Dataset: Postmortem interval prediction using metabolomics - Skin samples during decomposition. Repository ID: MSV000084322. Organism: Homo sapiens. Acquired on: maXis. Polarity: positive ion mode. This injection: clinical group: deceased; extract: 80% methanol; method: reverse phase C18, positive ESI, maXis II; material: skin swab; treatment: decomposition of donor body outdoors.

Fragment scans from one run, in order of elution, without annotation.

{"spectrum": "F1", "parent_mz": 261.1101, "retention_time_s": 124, "ms2": {"93.0677": 87,"109.0277": 81,"146.0453": 84,"153.0795": 69,"154.0938": 23,"169.0905": 98,"175.0699": 63,"179.0538": 69,"181.0358": 86,"199.1063": 84,"209.1048": 75,"222.1259": 50,"225.0936": 78,"226.1443": 60,"243.1664": 99,"253.0531": 74,"253.0781": 66,"261.1129": 1000}}

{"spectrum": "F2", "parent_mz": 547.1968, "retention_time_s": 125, "ms2": {"177.0892": 45,"230.9970": 35,"233.0773": 117,"235.0972": 39,"252.0634": 41,"283.1621": 39,"291.0760": 46,"291.0921": 51,"295.0600": 40,"301.0946": 35,"309.1340": 36,"336.8813": 37,"337.0185": 82,"337.1013": 1000,"338.1094": 180,"339.1165": 55,"365.1290": 40,"402.1139": 53}}

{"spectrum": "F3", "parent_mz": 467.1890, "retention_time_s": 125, "ms2": {"203.0467": 44,"213.0368": 34,"235.0086": 36,"235.0593": 55,"237.0977": 42,"253.0814": 37,"266.1112": 61,"267.1196": 72,"269.1397": 78,"287.0899": 40,"299.1116": 34,"337.0944": 48,"406.9944": 39,"423.0564": 40,"445.0950": 43,"449.1868": 67,"465.1137": 51,"467.1866": 1000}}

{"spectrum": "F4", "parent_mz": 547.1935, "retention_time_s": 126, "ms2": {"163.0407": 34,"179.0085": 44,"183.0724": 60,"190.9931": 39,"233.0447": 80,"233.0759": 154,"235.0943": 103,"265.1528": 42,"271.0717": 40,"283.1454": 35,"285.1499": 74,"294.0714": 37,"300.0169": 49,"336.9945": 44,"337.1035": 1000,"338.1116": 216,"339.1102": 44,"347.0745": 35}}

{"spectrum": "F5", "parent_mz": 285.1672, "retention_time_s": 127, "ms2": {"137.0174": 96,"139.0976": 87,"163.0683": 96,"163.1548": 93,"165.0888": 119,"167.0325": 100,"170.0604": 87,"235.0640": 100,"240.1733": 108,"240.9730": 89,"247.2431": 109,"248.2516": 91,"252.0888": 100,"266.2543": 111,"269.1301": 111,"283.1528": 425,"283.1822": 165,"285.1684": 1000}}

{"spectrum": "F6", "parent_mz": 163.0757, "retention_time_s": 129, "ms2": {"105.0076": 201,"105.0299": 203,"163.0779": 1000}}

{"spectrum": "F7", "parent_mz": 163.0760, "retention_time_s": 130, "ms2": {"105.0306": 301,"107.0827": 126,"129.0918": 145,"145.0446": 178,"163.0795": 1000}}

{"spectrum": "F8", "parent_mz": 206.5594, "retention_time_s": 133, "ms2": {"106.0391": 971,"106.0768": 691,"123.0785": 691,"141.0949": 824,"151.0718": 853,"161.9908": 941,"187.0748": 985,"187.0993": 1000,"189.0922": 559,"204.8135": 235}}

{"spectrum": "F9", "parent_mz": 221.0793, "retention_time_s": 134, "ms2": {"119.0531": 60,"136.1128": 62,"138.9812": 55,"163.0657": 54,"163.1471": 56,"165.0498": 73,"165.0939": 66,"175.0347": 54,"175.1401": 73,"194.0506": 70,"198.9547": 21,"203.1229": 43,"203.1427": 62,"205.1267": 19,"206.1943": 35,"208.1948": 54,"221.0825": 1000}}

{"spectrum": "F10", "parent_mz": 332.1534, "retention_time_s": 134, "ms2": {"105.0364": 164,"137.0203": 115,"137.0595": 711,"138.0715": 182,"149.0636": 1000,"150.0107": 167,"167.0521": 443,"167.0679": 630,"168.0721": 263,"187.0714": 135,"197.0604": 133,"233.0665": 151,"251.0417": 177,"283.0932": 201,"298.1248": 115,"303.0675": 146,"303.1273": 336,"315.1463": 112}}

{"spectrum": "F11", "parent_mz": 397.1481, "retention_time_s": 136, "ms2": {"167.0430": 99,"167.0680": 81,"185.0821": 128,"205.0276": 88,"208.9518": 82,"209.0333": 175,"209.0783": 1000,"210.0864": 170,"234.0869": 132,"247.0715": 84,"298.0121": 88,"299.0825": 87,"334.0999": 91,"341.0866": 81,"355.2054": 84,"363.1446": 156,"367.1933": 81,"395.1907": 97}}

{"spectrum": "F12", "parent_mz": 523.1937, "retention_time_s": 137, "ms2": {"145.0898": 175,"163.0854": 145,"209.0820": 320,"213.1266": 143,"227.0740": 121,"251.1268": 350,"252.1197": 148,"265.0969": 138,"267.0462": 160,"283.1460": 130,"295.1653": 182,"301.1042": 123,"307.0117": 123,"317.1155": 155,"320.8970": 155,"335.1539": 170,"337.1030": 1000,"338.1182": 185}}

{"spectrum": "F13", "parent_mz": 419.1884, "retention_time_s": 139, "ms2": {"149.0628": 193,"153.0938": 172,"163.0646": 198,"165.0024": 190,"165.0927": 233,"179.0228": 166,"203.1125": 177,"221.0393": 206,"222.1217": 150,"251.1164": 276,"257.1399": 1000,"258.1461": 177,"273.0829": 137,"275.0671": 161,"293.1619": 161,"321.0950": 150,"335.0756": 193,"417.2768": 201}}

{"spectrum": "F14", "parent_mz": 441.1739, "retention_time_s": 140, "ms2": {"163.0800": 156,"225.0534": 95,"227.0332": 103,"233.0744": 200,"234.0943": 198,"237.0760": 120,"239.1071": 160,"241.1321": 187,"251.1290": 158,"258.0776": 103,"259.0980": 111,"277.0991": 105,"337.0192": 94,"349.2190": 94,"415.0925": 92,"423.1108": 97,"439.1628": 120,"441.1730": 1000}}

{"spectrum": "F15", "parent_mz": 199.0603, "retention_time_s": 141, "ms2": {"93.0350": 354,"106.0349": 274,"121.0424": 179,"123.0532": 278,"124.0335": 197,"140.0487": 529,"146.9703": 184,"152.0851": 269,"155.0453": 179,"155.0771": 350,"158.0134": 211,"168.0448": 166,"180.1069": 166,"181.0197": 188,"181.0842": 677,"181.1204": 283,"197.1233": 256,"199.0631": 1000}}

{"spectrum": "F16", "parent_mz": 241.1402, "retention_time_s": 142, "ms2": {"101.0579": 72,"113.0962": 58,"126.0560": 85,"135.0795": 60,"139.0431": 50,"143.0726": 64,"152.0457": 54,"164.0421": 62,"177.1051": 52,"181.1300": 53,"205.1246": 52,"207.1414": 113,"223.1319": 79,"224.1377": 107,"225.0889": 83,"225.1395": 71,"237.0417": 56,"241.1381": 1000}}

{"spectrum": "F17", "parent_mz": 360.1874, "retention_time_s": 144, "ms2": {"85.0279": 88,"105.0295": 144,"163.0746": 1000,"164.0801": 181,"165.0485": 119,"199.0709": 76,"207.0539": 79,"208.1090": 86,"215.0457": 81,"273.0800": 95,"277.0315": 86,"304.1327": 92,"307.1536": 85,"317.1916": 75,"322.2274": 85,"323.1305": 100,"323.1974": 86,"338.2036": 71}}

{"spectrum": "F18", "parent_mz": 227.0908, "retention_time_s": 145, "ms2": {"99.0486": 121,"105.9364": 106,"124.0466": 99,"127.1095": 135,"136.1263": 89,"140.0430": 97,"149.0665": 172,"155.0747": 138,"169.0672": 89,"171.0415": 123,"181.0411": 271,"181.1187": 309,"182.0567": 92,"199.0657": 126,"209.0691": 181,"209.1422": 229,"211.0937": 227,"227.0948": 1000}}

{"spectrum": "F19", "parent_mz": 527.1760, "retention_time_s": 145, "ms2": {"172.9959": 226,"247.0859": 232,"252.1312": 220,"267.1165": 214,"269.1313": 220,"281.1404": 359,"283.1126": 577,"283.1507": 420,"299.0887": 206,"337.0861": 612,"337.1094": 878,"338.0665": 287,"338.1035": 1000,"339.1030": 588,"339.1313": 273,"353.0854": 223,"365.1324": 290,"467.1472": 209}}

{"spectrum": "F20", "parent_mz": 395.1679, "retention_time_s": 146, "ms2": {"209.0792": 142,"393.1104": 61,"393.2123": 1000}}

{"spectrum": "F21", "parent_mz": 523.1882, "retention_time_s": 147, "ms2": {"143.0931": 93,"181.0733": 120,"199.0914": 122,"203.1118": 118,"219.0079": 122,"229.9930": 117,"267.0660": 118,"283.1517": 375,"313.1196": 112,"325.1971": 100,"336.9679": 160,"337.1022": 1000,"338.1000": 130,"365.1245": 105,"504.2206": 97,"506.0674": 102,"521.1895": 110,"521.2641": 98}}

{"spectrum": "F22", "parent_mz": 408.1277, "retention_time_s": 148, "ms2": {"124.0363": 473,"153.0733": 339,"163.0751": 357,"167.0772": 497,"189.0905": 357,"206.0783": 551,"210.1215": 467,"225.0817": 303,"234.0619": 345,"235.0898": 424,"247.0744": 333,"250.0759": 1000,"268.0805": 473,"347.1095": 345,"349.1806": 357,"375.0921": 715,"391.2008": 606,"408.1272": 588}}

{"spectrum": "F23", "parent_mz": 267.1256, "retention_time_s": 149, "ms2": {"97.0346": 109,"149.1374": 109,"160.9849": 120,"173.0927": 122,"187.0989": 234,"193.1099": 124,"204.1377": 124,"209.1054": 219,"210.1145": 155,"213.1353": 138,"233.1381": 109,"245.0506": 153,"249.0558": 215,"249.1090": 1000,"249.1512": 362,"251.1958": 118,"265.1381": 161,"265.1928": 120}}

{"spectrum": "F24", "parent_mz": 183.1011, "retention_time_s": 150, "ms2": {"95.0281": 157,"96.0879": 113,"97.0657": 188,"105.0439": 142,"120.0920": 144,"125.0526": 157,"141.9505": 82,"147.0689": 175,"159.9619": 302,"165.0845": 116,"165.1303": 137,"181.0891": 85,"183.0993": 1000}}

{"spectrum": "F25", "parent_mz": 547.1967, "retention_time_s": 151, "ms2": {"189.0442": 46,"233.0838": 159,"235.0920": 45,"249.1029": 81,"281.1377": 60,"284.1548": 97,"323.0941": 41,"337.0084": 47,"337.1066": 1000,"338.1109": 375,"339.0934": 41,"355.0792": 47,"365.1234": 123,"365.1467": 90,"387.1037": 47,"387.1454": 50,"462.9812": 45,"466.1331": 43}}

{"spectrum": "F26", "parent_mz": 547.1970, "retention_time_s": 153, "ms2": {"112.0770": 45,"137.0610": 42,"177.0688": 53,"185.1164": 72,"189.0734": 66,"210.0637": 57,"213.0605": 47,"217.0289": 47,"233.0795": 97,"261.1194": 44,"276.0601": 45,"281.1375": 73,"299.0903": 73,"308.1151": 71,"337.0530": 213,"337.1040": 1000,"338.1098": 315,"339.1138": 70}}

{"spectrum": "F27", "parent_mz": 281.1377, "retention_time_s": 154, "ms2": {"97.0674": 81,"120.0867": 56,"121.1042": 60,"124.0818": 77,"143.1171": 60,"153.1248": 66,"165.1201": 71,"167.1121": 64,"167.1425": 60,"209.1087": 82,"215.1155": 56,"225.1254": 59,"247.1288": 113,"263.2425": 59,"265.1393": 239,"265.2396": 170,"279.0333": 73,"281.1351": 1000}}

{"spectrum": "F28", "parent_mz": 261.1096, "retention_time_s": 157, "ms2": {"125.0976": 477,"133.1033": 505,"145.0484": 448,"183.1301": 626,"185.1020": 458,"189.1327": 561,"207.1028": 486,"207.1380": 710,"209.0772": 1000,"209.1151": 664,"225.0976": 505,"226.1539": 766,"227.1113": 523,"227.1368": 448,"227.1649": 477,"237.0727": 570,"243.1584": 495,"259.1734": 561}}

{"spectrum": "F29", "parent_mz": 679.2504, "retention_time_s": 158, "ms2": {"95.9942": 35,"167.0593": 46,"231.0603": 41,"258.1567": 41,"278.0974": 47,"283.0875": 38,"309.1068": 37,"320.1327": 35,"337.1067": 616,"338.1072": 136,"365.1319": 1000,"366.1402": 428,"367.1712": 82,"389.1168": 37,"435.1918": 38,"437.1706": 38,"505.0773": 38,"505.1889": 37}}

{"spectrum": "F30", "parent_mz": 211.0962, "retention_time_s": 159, "ms2": {"91.0450": 56,"95.0389": 53,"96.0903": 53,"99.0406": 97,"105.0307": 107,"149.0592": 521,"150.0605": 43,"151.1145": 49,"165.0880": 25,"175.0993": 62,"179.0775": 64,"193.1283": 68,"194.1331": 56,"195.0093": 76,"195.1397": 35,"209.1083": 20,"211.0923": 1000}}
